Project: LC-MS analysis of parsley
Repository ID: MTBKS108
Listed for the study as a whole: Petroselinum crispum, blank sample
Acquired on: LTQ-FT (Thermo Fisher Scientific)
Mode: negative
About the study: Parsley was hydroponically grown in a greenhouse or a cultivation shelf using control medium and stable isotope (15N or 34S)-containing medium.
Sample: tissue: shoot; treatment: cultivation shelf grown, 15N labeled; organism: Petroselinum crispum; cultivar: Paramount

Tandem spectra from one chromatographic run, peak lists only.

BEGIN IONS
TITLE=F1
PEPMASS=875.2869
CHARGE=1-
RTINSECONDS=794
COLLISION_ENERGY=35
748.1213 999
589.8654 939
END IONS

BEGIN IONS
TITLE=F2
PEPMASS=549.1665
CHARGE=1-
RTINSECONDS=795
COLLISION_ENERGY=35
209.0574 999
505.2526 100
207.1742 71
END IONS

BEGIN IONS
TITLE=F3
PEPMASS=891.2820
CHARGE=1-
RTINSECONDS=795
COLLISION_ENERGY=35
549.1539 999
707.0644 718
643.0117 611
587.1927 500
340.8470 454
545.0355 437
605.1458 392
560.0938 371
871.9295 310
661.4686 216
END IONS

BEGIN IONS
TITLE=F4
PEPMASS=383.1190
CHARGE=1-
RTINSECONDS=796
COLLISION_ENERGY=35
191.0156 999
END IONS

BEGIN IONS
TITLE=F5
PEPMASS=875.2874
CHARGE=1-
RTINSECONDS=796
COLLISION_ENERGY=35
748.2422 999
END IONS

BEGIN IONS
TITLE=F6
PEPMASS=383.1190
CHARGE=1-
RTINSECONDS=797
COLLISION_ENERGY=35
191.1269 999
192.1119 684
END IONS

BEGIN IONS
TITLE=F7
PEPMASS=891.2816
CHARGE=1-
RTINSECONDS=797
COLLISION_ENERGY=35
548.9954 999
661.2223 850
469.0331 432
707.4363 250
699.5728 248
644.8752 178
END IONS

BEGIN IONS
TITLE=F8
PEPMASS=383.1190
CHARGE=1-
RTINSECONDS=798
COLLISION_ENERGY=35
192.0143 999
191.0678 935
END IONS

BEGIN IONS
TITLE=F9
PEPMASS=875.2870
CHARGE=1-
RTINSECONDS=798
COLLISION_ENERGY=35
748.2631 999
646.3860 280
491.3074 141
591.1495 119
665.6207 107
623.8829 90
740.5225 87
684.0836 73
END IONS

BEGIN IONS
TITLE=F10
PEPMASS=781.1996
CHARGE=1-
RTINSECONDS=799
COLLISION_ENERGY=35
734.4115 999
605.1494 605
707.3546 516
735.4913 480
551.4659 456
438.6631 408
END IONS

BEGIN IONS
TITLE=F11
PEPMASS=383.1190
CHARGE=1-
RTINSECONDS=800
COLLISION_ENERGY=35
191.0007 999
192.0746 854
END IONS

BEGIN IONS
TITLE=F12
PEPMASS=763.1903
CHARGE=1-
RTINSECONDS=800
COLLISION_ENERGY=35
420.9456 999
259.1302 870
572.1472 283
533.2847 230
665.4418 208
347.4089 195
586.3515 117
599.2159 114
601.5130 81
744.8639 70
691.0950 63
425.2968 41
END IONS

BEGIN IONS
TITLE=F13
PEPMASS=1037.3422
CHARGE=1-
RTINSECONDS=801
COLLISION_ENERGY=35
755.2996 999
END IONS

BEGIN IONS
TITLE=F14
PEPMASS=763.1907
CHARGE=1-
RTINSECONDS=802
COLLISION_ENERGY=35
259.0900 999
571.2172 615
421.1351 346
745.2761 307
533.3497 171
615.4380 127
744.6362 120
467.5559 120
665.4144 94
570.3780 94
531.3474 87
691.2425 75
419.1703 41
END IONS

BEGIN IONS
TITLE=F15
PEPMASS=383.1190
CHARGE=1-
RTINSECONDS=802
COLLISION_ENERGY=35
193.0226 999
191.0010 944
192.0095 475
END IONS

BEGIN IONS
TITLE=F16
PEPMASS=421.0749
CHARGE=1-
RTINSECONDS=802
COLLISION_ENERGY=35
191.0195 999
END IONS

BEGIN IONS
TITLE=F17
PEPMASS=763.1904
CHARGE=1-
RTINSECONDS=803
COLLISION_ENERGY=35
421.1476 999
533.2690 858
573.0759 593
571.3026 583
700.9321 175
703.3060 161
661.1544 154
630.4017 150
240.9139 137
259.0652 117
257.9095 113
745.1070 113
572.3553 102
466.8092 46
END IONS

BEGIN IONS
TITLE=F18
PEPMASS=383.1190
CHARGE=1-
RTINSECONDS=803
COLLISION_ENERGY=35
191.0039 999
193.0885 921
192.0379 367
END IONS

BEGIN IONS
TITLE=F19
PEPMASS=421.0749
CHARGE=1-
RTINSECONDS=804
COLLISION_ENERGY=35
191.0192 999
END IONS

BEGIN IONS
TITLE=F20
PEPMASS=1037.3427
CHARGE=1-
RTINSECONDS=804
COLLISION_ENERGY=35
872.5010 999
END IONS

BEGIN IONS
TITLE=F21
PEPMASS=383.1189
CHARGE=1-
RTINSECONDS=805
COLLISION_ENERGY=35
193.0246 999
191.0530 947
192.0478 420
END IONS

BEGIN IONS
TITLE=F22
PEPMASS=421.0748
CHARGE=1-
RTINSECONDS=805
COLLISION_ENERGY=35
191.0209 999
END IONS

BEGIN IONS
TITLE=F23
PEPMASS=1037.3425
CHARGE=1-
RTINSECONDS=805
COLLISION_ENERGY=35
893.0870 999
END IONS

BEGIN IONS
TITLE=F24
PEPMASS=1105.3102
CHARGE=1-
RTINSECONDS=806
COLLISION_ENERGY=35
1086.2097 999
901.4291 306
744.1979 259
END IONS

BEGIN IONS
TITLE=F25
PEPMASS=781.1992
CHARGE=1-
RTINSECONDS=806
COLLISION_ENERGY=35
437.3227 999
548.8994 978
734.1550 882
439.1251 871
589.4061 848
551.1821 758
609.6240 542
276.8936 473
550.3199 456
540.1284 395
588.3633 259
556.0828 217
347.0988 209
587.5509 182
END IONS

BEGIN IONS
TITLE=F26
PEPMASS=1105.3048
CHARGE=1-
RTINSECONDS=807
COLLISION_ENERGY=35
1086.1216 999
744.2475 488
774.4235 161
844.3673 124
893.8906 120
643.7783 72
793.9753 72
END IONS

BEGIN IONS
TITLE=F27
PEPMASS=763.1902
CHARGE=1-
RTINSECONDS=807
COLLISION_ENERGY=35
406.9684 999
320.2006 696
674.2084 676
666.3672 478
704.3165 382
590.1414 369
584.2332 322
534.6287 288
602.3499 258
746.6195 213
260.0211 213
423.3726 172
412.0925 103
END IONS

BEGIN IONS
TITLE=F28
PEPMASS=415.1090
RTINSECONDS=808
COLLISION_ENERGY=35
191.1003 999
397.0009 359
185.0563 254
192.0666 205
235.9391 165
355.2892 160
323.1281 108
371.1341 84
271.1880 64
379.3284 40
END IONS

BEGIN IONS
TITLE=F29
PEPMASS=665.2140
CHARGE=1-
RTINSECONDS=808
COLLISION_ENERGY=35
191.0325 999
473.2399 82
END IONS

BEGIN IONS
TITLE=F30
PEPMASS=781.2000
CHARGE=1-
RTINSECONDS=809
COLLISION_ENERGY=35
551.1713 999
661.6504 361
589.4531 353
734.3037 277
439.1030 274
591.4234 192
733.6749 127
277.0673 117
749.3495 113
574.1208 113
605.3847 106
347.2769 99
377.1057 97
438.2750 41
END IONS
